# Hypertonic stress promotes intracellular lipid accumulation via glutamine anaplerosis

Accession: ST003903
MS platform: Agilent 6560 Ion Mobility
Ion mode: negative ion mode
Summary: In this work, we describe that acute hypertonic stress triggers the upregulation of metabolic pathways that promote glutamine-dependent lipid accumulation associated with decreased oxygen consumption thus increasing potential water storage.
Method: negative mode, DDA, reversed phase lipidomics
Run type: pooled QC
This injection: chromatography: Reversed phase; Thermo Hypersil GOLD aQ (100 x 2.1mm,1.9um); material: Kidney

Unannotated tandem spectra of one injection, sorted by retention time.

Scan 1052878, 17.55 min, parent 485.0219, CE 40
102.1390 12
108.9911 90
146.9848 65
151.1100 33
166.9875 100
199.9880 54
202.0483 12
202.9987 84
204.9897 61
209.2575 19
211.1708 35
225.0043 50
238.9958 70
244.9861 88
250.9245 11
252.9983 51
266.9876 73
268.0599 13
287.0128 40
296.9716 31
299.0122 88
300.9966 50
301.0198 12
303.9750 98
314.9832 52
323.0310 55
337.0034 30
377.3068 14

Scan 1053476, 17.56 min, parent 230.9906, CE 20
106.9717 10
109.0751 8
114.0093 4
116.9936 73
125.0602 13
129.9119 4
133.1777 3
134.9933 8
135.0822 6
135.9645 5
137.9950 6
140.9962 100
150.1863 5
158.8214 4
172.0452 4
179.0197 4
184.8371 5
189.0975 5
191.0483 8
200.2485 5
202.0394 54
206.1459 4
211.0114 9
213.7779 18
214.7493 6
216.7876 6
222.9282 4
228.9788 5

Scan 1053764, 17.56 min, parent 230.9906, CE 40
100.0504 23
102.9980 100
105.1100 4
108.8679 5
112.8985 5
113.0463 5
115.8469 4
123.9120 4
130.0077 3
135.8760 3
140.1763 5
142.0928 7
144.0514 4
145.1677 4
145.8724 5
150.1868 5
151.9817 4
168.1548 4
169.0664 5
170.1262 4
186.0074 4
186.9086 7
196.1907 5
200.1649 4
206.0761 9
212.0935 14
213.9177 7
221.2174 4

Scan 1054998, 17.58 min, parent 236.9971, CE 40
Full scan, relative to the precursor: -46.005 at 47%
100.8518 48
101.9247 47
101.9546 61
116.8670 34
127.1568 54
127.9775 41
134.0055 41
153.9446 37
158.1945 34
158.8160 61
163.9518 100
166.8364 35
166.9038 41
169.0034 34
170.0279 68
170.9934 47
175.1371 68
176.8458 47
187.8851 34
201.0956 61
201.9320 47
202.8645 54
213.7677 81
223.1348 54
226.9212 34
229.9637 41
233.9296 95
235.2075 34

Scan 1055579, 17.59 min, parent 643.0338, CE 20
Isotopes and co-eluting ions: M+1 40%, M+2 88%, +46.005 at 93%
128.9941 68
155.0105 51
167.0099 95
230.0559 50
234.9944 57
236.9922 77
248.9916 39
284.9951 66
306.0030 54
313.1486 55
319.0154 67
332.1725 41
339.0590 76
355.0154 100
363.0162 40
399.0005 69
410.9762 58
414.9974 58
433.0823 77
443.0002 53
459.0064 73
477.0156 71
495.0106 39
503.0362 70
522.9737 60
604.1017 42
607.6093 46
623.0466 69

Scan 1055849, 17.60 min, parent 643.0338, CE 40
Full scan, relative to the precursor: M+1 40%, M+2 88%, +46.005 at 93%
111.0824 68
116.9980 47
146.9866 61
149.0992 64
192.9900 44
238.9902 100
248.9962 79
274.9929 82
317.9928 57
319.0278 46
343.0036 100
344.9798 49
350.9793 53
357.0899 57
364.9776 64
375.0237 93
377.0216 47
387.9968 66
399.0077 63
399.9919 47
408.9652 77
409.0126 85
438.9941 59
444.9855 62
457.9873 86
469.9968 70
478.9720 45
518.9706 44

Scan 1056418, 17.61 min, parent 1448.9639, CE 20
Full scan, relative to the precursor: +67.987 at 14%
284.7394 3
797.0811 3
886.2023 1
990.7677 3
1031.3286 9
1088.2886 2
1162.9940 1
1184.9961 2
1193.0565 3
1198.1732 2
1239.8779 3
1291.0725 4
1345.0255 1
1351.0765 2
1371.0361 2
1402.9504 2
1405.2975 3
1409.6144 2
1411.1533 3
1412.0156 1
1412.9976 5
1416.5942 2
1430.0745 3
1431.0319 3
1431.1143 6
1431.1758 2
1445.2756 2
1448.9607 100

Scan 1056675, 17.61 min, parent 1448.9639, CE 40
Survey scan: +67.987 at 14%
114.0652 12
278.9893 5
281.2388 10
297.7044 11
375.9942 8
417.2312 6
444.9751 8
453.4716 6
478.9966 6
485.3003 5
646.4500 6
721.4803 10
734.0379 3
773.2427 4
826.0765 4
855.4841 3
969.0050 3
1002.3093 4
1056.2064 7
1212.7659 4
1235.0273 3
1305.0181 7
1349.2239 6
1373.1107 4
1385.2247 7
1422.9324 5
1445.9117 8
1448.9653 100

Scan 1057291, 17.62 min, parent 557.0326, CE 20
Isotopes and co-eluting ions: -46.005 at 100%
103.8557 72
137.0417 29
173.0477 78
231.0308 100
285.0337 32
286.0023 42
294.9798 43
295.2636 32
297.2390 51
298.9876 28
301.0051 46
308.0069 63
317.0409 51
322.9968 38
347.9958 45
351.0447 40
353.0210 38
353.1586 71
377.1967 45
392.9934 80
408.9712 59
411.9961 70
417.0222 30
420.0417 44
433.0069 33
454.9703 32
477.0328 67
516.9934 100

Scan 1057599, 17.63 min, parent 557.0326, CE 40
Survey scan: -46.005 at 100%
107.0521 100
132.9915 67
141.0554 49
146.9866 100
147.0033 74
166.0022 52
186.9995 54
203.0137 58
208.9865 52
210.0141 72
223.0139 86
227.2311 40
228.9913 90
266.9806 91
268.9778 60
279.0227 42
280.9991 66
285.0039 61
293.9861 52
296.9950 56
326.9836 92
328.9817 90
330.0276 62
340.0092 51
364.9886 44
375.9852 72
404.9733 50
511.4149 96

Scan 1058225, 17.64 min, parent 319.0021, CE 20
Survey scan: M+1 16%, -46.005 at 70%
100.0051 4
111.0444 34
112.1424 4
122.0226 6
127.0353 15
128.1388 7
149.9398 8
163.1210 3
169.9630 4
172.8488 5
194.9863 81
213.0414 6
214.9937 96
230.9881 71
232.9862 91
233.2007 10
233.8445 4
239.0152 48
245.9216 5
249.0408 4
260.9301 6
267.3147 4
269.8102 10
272.1109 5
278.9844 100
280.3095 17
292.0486 4
294.9236 4

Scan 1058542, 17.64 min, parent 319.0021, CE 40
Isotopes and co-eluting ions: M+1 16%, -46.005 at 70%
104.9640 4
116.9954 40
117.0671 3
120.8964 10
141.0379 3
152.1188 5
152.9906 8
154.9936 100
160.1197 4
164.9962 74
174.9210 3
187.8851 7
188.9350 7
200.8890 3
224.0030 6
232.7771 4
244.1311 11
251.1118 4
252.8835 6
254.2953 3
266.8602 10
273.8629 6
276.3135 4
279.0365 14
279.1933 5
285.3029 5
291.7221 4
299.9561 6

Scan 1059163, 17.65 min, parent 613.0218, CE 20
130.0959 42
135.0022 47
164.9962 45
253.0828 88
271.0232 89
273.0009 48
282.9788 58
292.9783 44
295.0221 51
328.9841 76
329.9668 49
342.9982 52
358.0036 47
362.9865 64
364.9989 65
371.0131 48
394.8360 42
402.9755 43
408.9841 98
421.0089 59
425.0245 90
428.9976 100
450.9648 52
450.9999 72
482.9880 53
489.0294 69
494.9280 45
567.0354 44

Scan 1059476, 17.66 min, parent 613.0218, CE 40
101.0185 51
108.9885 61
169.0037 51
213.0004 64
216.9890 50
226.9899 68
232.9755 56
254.9842 47
284.9889 78
314.9887 61
318.9949 70
325.0005 65
345.0008 73
348.9923 42
352.9769 42
364.9762 60
365.0139 59
365.9926 58
372.9532 51
386.9516 54
388.9803 70
401.9905 44
402.9803 52
408.9863 100
428.9840 72
481.4229 76
482.9838 47
509.3876 67

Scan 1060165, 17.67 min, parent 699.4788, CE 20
113.0594 25
253.2169 100
281.0176 10
281.2476 75
282.2565 12
319.0083 9
352.0113 10
354.9784 14
389.2050 16
391.0173 8
395.0040 13
402.9862 10
407.2106 10
446.9900 9
447.9945 9
451.0020 12
454.9734 15
465.0175 10
471.0008 10
487.0566 10
514.9734 16
517.0186 11
519.9403 12
551.0237 16
555.0161 19
596.0612 9
615.0371 13
661.0978 10

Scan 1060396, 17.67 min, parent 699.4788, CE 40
153.9951 13
170.9885 17
173.0148 10
214.9969 23
246.9852 10
253.2166 100
268.9996 17
274.0026 12
279.2340 10
281.2483 83
323.9831 18
345.0079 21
372.9845 13
380.0149 13
386.9897 10
392.9930 23
398.9986 23
413.0014 13
429.0152 10
432.9979 18
435.0511 18
456.9897 13
479.0316 18
486.9981 20
494.9908 12
511.3184 18
516.0010 12
559.9952 10

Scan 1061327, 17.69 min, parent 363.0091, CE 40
108.9918 51
120.9892 39
121.9960 52
129.9991 5
140.8274 4
143.0112 68
151.0024 47
151.1342 6
154.9975 26
159.0034 54
179.0187 7
199.0214 79
218.1000 6
218.9875 31
228.9861 74
239.9992 16
252.9901 100
253.0217 7
253.0522 4
257.8001 4
263.2151 5
263.7625 3
272.9488 4
281.8778 5
328.2750 3
339.2503 4
359.2866 6
359.3327 4

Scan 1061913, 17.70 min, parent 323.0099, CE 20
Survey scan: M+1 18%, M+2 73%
109.0348 5
176.1784 38
185.9870 40
186.9094 16
197.8793 7
199.0019 42
202.8844 9
204.9547 6
233.8445 5
249.9947 5
253.8940 99
253.9572 5
256.9184 5
258.9289 5
259.0002 47
260.8907 8
265.3062 5
268.2477 5
270.1187 5
282.9957 100
283.0123 44
284.7981 7
297.0189 6
297.1986 5
298.3265 5
300.2813 5
302.9867 48
306.8110 7

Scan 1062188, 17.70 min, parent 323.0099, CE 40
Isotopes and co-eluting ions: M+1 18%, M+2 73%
107.1012 3
107.9773 3
116.9121 3
119.1064 3
140.0693 3
143.0145 99
143.0434 9
143.0767 4
145.9656 100
146.0109 6
153.9424 3
175.8095 4
188.9685 3
198.2321 5
227.9803 3
234.2434 3
243.0621 5
247.3084 5
248.1785 8
258.2217 7
278.8507 7
287.9693 4
306.0138 3
313.1557 5
313.7952 3
317.2139 11
318.7219 3
320.8778 3

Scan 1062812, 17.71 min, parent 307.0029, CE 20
101.8563 4
121.0088 100
121.0438 8
123.0051 55
136.9760 55
148.9368 5
151.0016 55
152.9939 42
161.0221 9
172.0133 9
178.7955 6
183.7808 5
187.0758 5
189.0497 6
202.9733 12
216.9896 86
217.0897 5
218.9860 53
226.9737 5
235.2095 15
239.7616 5
239.9985 5
246.8165 5
257.9117 6
264.0336 6
281.7914 6
286.9908 11
288.0224 6

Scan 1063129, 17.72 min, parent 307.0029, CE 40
111.0005 100
111.0333 6
115.1258 8
123.8821 6
132.0395 19
164.1751 7
174.9996 46
182.9899 15
191.0816 12
192.8579 8
193.0640 10
203.0627 23
203.1893 33
204.9848 47
216.9875 87
217.0538 8
217.1063 31
219.9884 7
229.8741 16
230.0902 8
257.7163 7
258.1686 8
266.8318 9
271.1482 7
285.8257 7
292.9584 14
300.0284 10
303.2831 10

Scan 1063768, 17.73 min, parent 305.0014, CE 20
101.9722 16
118.0463 13
129.9635 8
137.1020 6
161.0030 100
170.8979 8
175.9156 7
185.9553 6
187.0020 31
195.8013 10
196.8390 9
198.9811 7
200.2534 5
205.9813 9
206.0012 5
218.1976 8
221.0933 6
223.8677 5
226.9421 5
244.9817 89
245.2623 5
252.7231 6
252.7840 6
256.9806 29
257.8168 6
265.7470 8
270.9422 7
289.9136 5

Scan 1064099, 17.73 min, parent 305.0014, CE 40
107.1443 8
127.9657 17
132.0845 15
138.9645 10
140.9967 100
143.8679 8
151.8317 10
158.0851 11
158.1726 9
160.2035 10
162.9745 15
181.1181 10
181.7848 15
193.9280 26
196.7755 12
206.1310 14
222.8129 9
223.2699 8
232.0244 14
233.9189 10
239.2450 10
244.7453 14
245.0119 15
258.2606 40
263.7512 10
266.7523 8
267.7583 8
281.9363 16

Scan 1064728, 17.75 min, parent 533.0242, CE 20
121.0384 44
142.9935 22
155.0707 42
158.9801 30
187.0157 22
199.0526 32
217.0144 26
223.0029 53
224.9932 42
246.0182 27
249.0016 50
291.0059 26
295.2018 51
301.1619 30
304.9764 30
305.0003 52
315.1065 27
318.9772 46
325.0043 22
343.2136 28
349.0091 28
360.9853 26
369.0081 100
382.9810 30
393.0343 27
433.0000 19
500.9798 38
513.0024 23

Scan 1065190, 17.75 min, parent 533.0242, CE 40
102.9271 68
112.9828 56
139.0725 100
147.0058 51
149.0003 53
169.0492 54
186.9994 62
188.9967 55
190.9937 39
192.9854 58
221.0213 75
239.0262 62
245.9958 52
255.0555 67
256.9991 39
277.9985 44
278.9806 86
288.9856 48
290.9853 64
302.1794 55
308.9955 41
316.9843 74
318.9785 38
328.9940 59
369.9935 44
410.9933 72
464.2708 80
486.0122 47

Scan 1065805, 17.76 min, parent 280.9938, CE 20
107.8870 4
116.9912 90
125.0190 74
125.0444 7
125.0796 4
143.0559 5
146.0908 4
146.9873 68
150.0931 5
154.8799 5
166.9902 44
173.0009 94
177.9968 7
194.1508 4
196.0355 23
197.0016 46
200.9935 66
201.0253 7
204.9860 39
206.1162 22
212.0152 100
212.0450 9
215.7675 4
216.9873 73
232.9756 30
240.9852 4
248.0196 6
270.7404 32

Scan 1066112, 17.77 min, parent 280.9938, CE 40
103.9761 7
116.9958 100
120.9461 6
147.1306 7
148.1867 8
148.9329 4
152.1446 5
152.9946 49
160.1288 6
160.9437 5
165.0271 5
177.0101 5
182.2287 7
187.8184 6
188.8538 4
196.9797 5
205.2285 13
205.9159 4
209.1217 6
223.8781 8
240.9956 76
243.2735 8
246.1179 9
253.2706 4
259.0800 5
262.1957 4
264.0732 4
278.8565 9

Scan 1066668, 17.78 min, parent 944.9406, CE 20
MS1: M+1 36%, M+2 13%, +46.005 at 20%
173.0431 9
200.1033 9
268.9873 9
280.9813 12
304.9801 7
366.0255 14
472.3359 11
489.0204 16
542.0020 7
547.0322 9
587.0141 8
630.9839 7
720.9976 13
721.0195 9
746.4304 9
753.0651 11
781.9944 10
820.0355 20
821.1727 8
842.0505 8
880.9436 100
884.7219 7
885.0168 10
899.8008 8
905.1108 9
907.0755 8
925.1435 9
944.9452 25

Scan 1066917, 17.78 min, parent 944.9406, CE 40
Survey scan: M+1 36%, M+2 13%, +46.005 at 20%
191.0679 32
218.9844 41
226.9954 41
229.0107 41
244.9959 59
328.9789 32
334.0204 37
414.9769 40
433.2251 42
472.9859 37
495.1581 77
497.0098 51
521.9921 51
536.0059 75
550.9873 65
561.4979 90
573.9827 33
589.0181 49
612.3099 90
612.9764 44
651.0171 58
683.1083 38
739.0167 46
781.0594 39
806.9775 47
880.9540 100
899.8665 41
927.8541 45

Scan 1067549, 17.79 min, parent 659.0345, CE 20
112.9858 91
130.9928 48
151.0072 57
153.0900 66
176.9704 71
236.9405 47
236.9819 50
330.9794 51
342.9771 74
376.9417 47
390.9922 61
413.0040 82
415.0257 63
428.9914 54
431.0138 62
432.9714 63
443.0199 76
444.9982 66
453.0044 89
457.0250 66
489.0353 49
494.5774 51
510.9976 85
535.0007 87
535.0340 100
589.0448 56
599.0004 71
641.0164 57

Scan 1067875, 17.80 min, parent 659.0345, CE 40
127.0793 37
142.9937 74
158.9871 38
171.0029 60
187.0191 58
204.9883 39
207.0062 54
213.1416 48
235.0029 41
281.0216 57
326.9819 78
327.0616 48
334.9902 41
370.9934 100
373.0165 42
374.9857 52
383.0100 38
384.9932 62
386.9986 64
389.9866 47
396.0038 36
396.9832 42
411.0829 74
424.9873 39
449.9700 70
450.9759 62
452.9938 41
454.9752 63

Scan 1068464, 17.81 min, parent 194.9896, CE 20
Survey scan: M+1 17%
101.9757 28
102.0424 28
102.9499 29
107.8641 27
130.1459 56
130.8369 55
144.8537 28
147.9921 66
150.0091 66
151.8360 33
156.0069 88
157.8099 55
160.1061 38
161.8359 61
165.2058 84
167.8708 49
175.1832 38
176.2108 38
179.1629 100
181.1411 46
185.1455 56
186.1402 33
188.8920 67

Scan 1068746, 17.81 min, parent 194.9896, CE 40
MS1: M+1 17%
100.0956 28
102.0389 45
102.9222 35
108.0365 31
112.0467 56
112.9243 100
114.0763 44
116.1540 56
149.0556 28
152.8444 83
170.8487 28
171.1526 28
172.9128 39
174.1631 33
186.9284 33

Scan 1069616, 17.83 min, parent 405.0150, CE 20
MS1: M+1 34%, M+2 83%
183.1069 33
188.9590 11
203.0284 25
208.0672 5
216.9880 42
219.0461 45
223.9867 24
224.0017 13
225.9063 7
228.2061 6
237.0132 13
240.9878 38
260.9937 100
281.0041 65
284.9764 30
316.9047 7
316.9791 51
317.3637 8
320.0003 9
321.9991 42
324.2246 6
324.9929 18
345.0235 20
360.8390 8
364.9764 7
365.0709 23
385.0652 9
387.0534 10

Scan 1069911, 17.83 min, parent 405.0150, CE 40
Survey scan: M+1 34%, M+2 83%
128.9979 31
132.9895 19
178.9904 17
188.9972 15
194.1120 3
204.9897 100
210.9970 52
215.1452 56
215.1999 3
218.9856 40
222.9791 11
228.9892 23
240.9910 28
252.9877 41
257.9989 35
258.0345 5
260.7784 4
266.9397 5
270.2389 3
276.8050 3
278.9841 17
296.9801 9
308.1400 3
320.3673 3
356.4191 4
366.6750 6
386.9505 4
401.1393 4

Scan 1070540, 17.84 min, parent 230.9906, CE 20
100.9286 9
104.0718 8
109.1290 5
116.9949 58
118.0199 5
120.0416 5
123.9197 7
140.9930 100
146.1622 6
151.1556 7
158.8642 5
166.1725 8
170.0219 5
170.1897 5
172.8059 9
177.1489 6
178.9164 6
180.9928 56
181.0199 10
182.1771 6
188.9923 7
190.9474 5
191.8616 5
197.8402 6
200.7802 6
225.7391 5
226.7379 7
227.7651 7

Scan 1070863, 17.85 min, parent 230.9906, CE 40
101.9265 9
103.0458 10
103.9083 10
113.8944 7
121.9077 11
122.0217 18
135.9047 13
140.9306 8
155.8029 15
158.0065 16
160.8864 18
160.9657 12
161.0187 7
176.2201 8
176.9130 13
176.9408 17
179.9339 8
190.9908 100
193.7892 10
195.9392 11
210.0831 15
211.9937 9
212.2303 20
213.0744 9
214.1084 12
216.0766 8
218.0435 9
228.2875 7

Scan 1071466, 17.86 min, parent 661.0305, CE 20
113.0583 45
216.9888 70
271.1183 54
278.9822 69
292.9997 82
302.9876 100
329.0205 100
340.9771 70
340.9945 48
349.0108 49
350.0036 99
358.9890 47
389.0120 70
413.0228 72
469.0043 51
473.0176 54
477.0385 51
477.9964 79
481.0049 48
486.9778 64
493.0051 88
515.0040 52
519.0007 45
520.9668 70
547.3816 68
575.0134 60
600.9933 50
617.0435 91

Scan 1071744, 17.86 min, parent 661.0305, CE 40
111.0040 52
113.0582 63
116.0983 47
148.0839 64
190.9948 65
209.0141 59
221.0060 50
254.9837 71
257.9815 44
264.9844 71
282.9720 44
300.9473 39
301.1643 36
313.0296 46
324.9839 45
332.9914 29
362.9872 59
364.9792 100
369.0721 36
393.9867 30
408.9864 40
417.0105 42
426.9730 32
453.9913 39
474.9581 33
476.9945 34
596.7758 39
643.6416 48

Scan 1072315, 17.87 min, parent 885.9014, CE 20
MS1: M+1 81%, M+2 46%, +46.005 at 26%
100.9326 24
209.0054 10
230.9863 11
299.0043 15
319.1727 15
331.0150 8
412.9778 7
523.0048 20
531.2861 9
568.3497 19
570.0242 9
573.9924 6
624.2345 6
642.0366 7
714.0350 11
720.0512 6
724.0134 11
762.0004 7
766.0775 8
801.0318 13
805.0519 11
806.0307 8
825.6967 6
826.6315 17
830.0527 6
839.5588 7
866.0259 8
885.8977 100

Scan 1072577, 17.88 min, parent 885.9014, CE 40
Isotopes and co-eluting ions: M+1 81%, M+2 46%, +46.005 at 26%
112.9863 7
223.0033 14
269.0016 9
284.2642 10
297.2217 9
309.2707 15
336.1358 8
337.3137 15
342.9806 11
365.0016 10
443.9951 7
444.2342 6
458.9900 7
465.9823 9
467.9911 11
495.0031 16
508.1277 22
521.3637 9
525.0046 8
538.0237 5
557.0064 11
560.0172 5
601.9902 8
825.6318 12
843.1052 4
847.0565 12
848.7196 6
885.9028 100

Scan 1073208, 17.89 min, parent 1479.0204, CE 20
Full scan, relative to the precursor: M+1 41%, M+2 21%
112.9862 9
171.8037 7
255.0894 6
262.0170 4
383.0090 5
387.0402 8
613.5732 3
649.6127 3
656.0334 10
689.0355 6
902.0877 6
959.0121 4
1071.3804 3
1151.0768 7
1174.7672 3
1197.0693 4
1208.2577 4
1215.9001 6
1237.0187 7
1331.0466 3
1334.6060 7
1399.0988 5
1422.0684 3
1461.0461 9
1461.0967 3
1461.2097 10
1469.6045 13
1479.0114 100

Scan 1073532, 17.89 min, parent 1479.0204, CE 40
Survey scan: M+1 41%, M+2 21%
186.9939 7
244.9857 5
279.2298 11
281.1663 10
351.3626 5
363.9704 11
382.2326 9
406.9942 5
417.6591 6
435.2457 8
459.2446 5
474.9680 5
492.9888 9
530.9769 8
538.0751 6
597.0535 8
638.0316 6
684.0153 7
721.4897 7
724.5005 9
770.9879 8
1021.0266 8
1077.0272 5
1255.1420 9
1400.1917 7
1459.0590 6
1461.1158 6
1479.0160 100

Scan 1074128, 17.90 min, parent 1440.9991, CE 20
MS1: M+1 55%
174.0209 4
248.9686 3
256.9604 2
321.0122 7
345.8449 2
403.2228 8
415.2291 5
417.0961 3
458.7062 3
537.4750 2
880.0527 2
933.0539 2
1130.9307 6
1173.0341 2
1193.0242 8
1194.2280 4
1239.0488 4
1357.0400 3
1358.9988 3
1361.2969 3
1367.0330 5
1378.9325 3
1384.9229 3
1401.0916 3
1422.5027 4
1424.0247 2
1424.0930 5
1440.9948 100

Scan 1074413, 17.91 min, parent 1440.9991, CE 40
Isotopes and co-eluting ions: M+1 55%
152.9924 19
194.9825 15
266.3268 7
281.2386 5
282.2533 12
293.1732 7
312.9969 6
350.9866 8
357.0107 8
389.2044 8
390.2159 10
415.2270 16
416.2293 6
508.3293 6
544.0190 7
622.9713 11
685.4763 11
686.4847 24
697.4757 12
712.0412 6
712.5066 12
739.0103 8
1241.0543 5
1275.0297 5
1283.0327 7
1402.0957 6
1404.9781 6
1441.0000 100

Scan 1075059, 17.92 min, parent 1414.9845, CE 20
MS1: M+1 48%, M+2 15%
108.0712 1
152.8444 1
204.9863 2
212.0024 1
403.1067 5
534.2427 1
608.5340 1
671.4730 5
685.4719 1
698.2941 1
699.4982 1
717.3182 1
774.9647 1
794.4132 2
806.9774 2
808.4758 1
872.6248 2
875.6358 1
1001.6376 1
1129.0453 2
1157.2977 1
1228.1349 1
1234.0781 4
1259.3356 2
1397.0449 5
1406.2990 1
1414.9824 100

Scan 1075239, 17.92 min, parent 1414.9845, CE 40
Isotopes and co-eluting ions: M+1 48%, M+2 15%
151.0414 6
267.0075 6
356.0004 10
389.2032 7
409.3919 6
417.2446 3
422.2159 7
474.2874 10
477.0239 6
493.0106 3
622.0356 4
643.4115 3
649.0280 6
671.4580 10
672.2623 6
672.4767 3
685.4818 3
686.4888 7
698.4779 8
699.4537 3
802.9602 3
808.4614 4
854.5075 6
1158.7375 4
1212.9924 4
1311.0483 4
1315.0123 6
1414.9838 100

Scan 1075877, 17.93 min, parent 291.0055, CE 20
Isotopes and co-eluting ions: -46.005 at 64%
100.8906 11
107.0328 15
130.8846 15
135.8227 10
140.0241 14
152.8315 13
156.0590 11
158.0764 13
161.1245 13
166.8364 13
169.2018 14
170.0264 13
171.0161 17
177.7835 12
188.8346 13
190.9872 54
195.1791 11
203.7699 28
209.0463 14
209.8061 11
211.0183 100
215.7803 10
235.1862 20
244.0333 11
253.2318 21
261.9587 17
262.8361 91
272.9373 11

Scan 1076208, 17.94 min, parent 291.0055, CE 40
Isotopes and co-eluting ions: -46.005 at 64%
103.9512 3
111.1176 3
120.0454 6
122.0498 6
133.1495 5
133.9693 8
136.9260 3
143.9847 3
152.0895 4
160.0848 5
161.9465 4
180.1882 3
180.9966 72
181.0245 6
204.8949 6
208.7880 4
223.9971 4
224.9754 100
226.2044 28
233.0583 7
236.1910 5
237.9401 3
256.7685 3
266.2063 3
268.8460 8
270.8048 5
272.1051 3
281.0646 7

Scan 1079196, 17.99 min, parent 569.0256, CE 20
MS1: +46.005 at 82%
130.9921 49
162.9944 65
179.1030 26
183.0643 70
202.9881 55
249.0065 45
285.0126 37
292.0183 69
309.0013 46
312.9914 30
313.0225 45
315.0076 70
325.0184 30
335.9834 31
369.7887 48
382.0697 35
384.9855 76
392.9737 44
404.9896 100
406.0018 63
425.0024 86
442.9675 40
448.9897 28
449.0381 68
464.9748 42
494.4643 42
509.0823 44
551.4262 53

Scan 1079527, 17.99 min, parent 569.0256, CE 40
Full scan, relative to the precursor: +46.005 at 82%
121.0237 30
151.0023 83
170.9845 46
204.9905 30
214.9940 82
221.0029 36
269.0023 55
274.9971 100
276.9927 67
293.0191 28
294.8822 58
296.9915 49
302.9861 40
322.9847 52
328.9813 27
337.0089 42
340.9912 38
364.9898 53
384.9835 60
385.0126 44
387.0060 69
400.8355 48
404.9953 39
422.0013 34
435.9742 38
448.9766 31
466.0974 90
481.4548 24
